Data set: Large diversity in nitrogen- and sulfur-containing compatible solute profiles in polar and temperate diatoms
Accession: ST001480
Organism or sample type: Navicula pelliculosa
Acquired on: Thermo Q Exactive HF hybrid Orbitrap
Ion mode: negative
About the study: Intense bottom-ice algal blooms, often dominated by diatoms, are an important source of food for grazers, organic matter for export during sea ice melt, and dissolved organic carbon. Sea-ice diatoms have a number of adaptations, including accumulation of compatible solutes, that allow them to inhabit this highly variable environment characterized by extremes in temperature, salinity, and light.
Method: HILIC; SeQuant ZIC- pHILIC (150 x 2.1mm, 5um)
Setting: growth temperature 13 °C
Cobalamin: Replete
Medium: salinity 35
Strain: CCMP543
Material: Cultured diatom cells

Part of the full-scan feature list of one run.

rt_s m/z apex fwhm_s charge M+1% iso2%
150 124.990 3.0e5 8 - - -
150 261.125 2.0e5 5 - - -
150 96.008 1.2e5 12 - - -
150 117.018 8.4e4 8 - - -
151 293.176 9.3e4 8 - - -
151 217.005 1.8e5 8 - - -
151 285.127 1.5e5 5 - - -
152 227.140 6.3e5 10 - - -
152 114.935 4.7e5 12 - - -
152 60.980 3.5e5 20 - - -
152 130.040 2.3e5 13 - - -
153 205.160 6.2e5 446 - - -
153 167.057 1.7e5 10 - - -
154 61.010 1.6e5 16 - - -
154 127.003 1.5e5 4 - - -
155 297.153 1.3e5 5 - - -
156 219.060 3.7e5 10 - - -
157 237.125 6.4e5 33 - - -
157 61.017 3.8e5 17 - - -
157 239.140 1.6e5 9 - - -
157 165.040 1.6e5 9 - - -
158 61.004 2.7e5 26 - - -
158 111.055 2.5e5 5 - - -
158 110.035 1.9e5 17 - - -
158 157.051 1.3e5 11 - - -
159 60.869 6.3e5 25 - - -
159 150.001 1.8e5 6 - - -
159 277.145 1.3e5 13 - - -
160 128.083 5.7e5 5 - - -
160 61.027 3.1e5 27 - - -
161 179.071 1.9e5 4 - - -
161 124.051 1.6e5 16 - - -
161 125.060 1.5e5 6 - - -
161 76.987 1.4e5 6 - - -
161 196.910 1.3e5 4 - - -
161 247.081 1.2e5 4 - - -
161 231.135 8.5e4 8 - - -
161 172.061 6.6e5 5 - - -
161 99.008 6.4e5 3 - - -
161 178.027 4.4e5 4 - - -
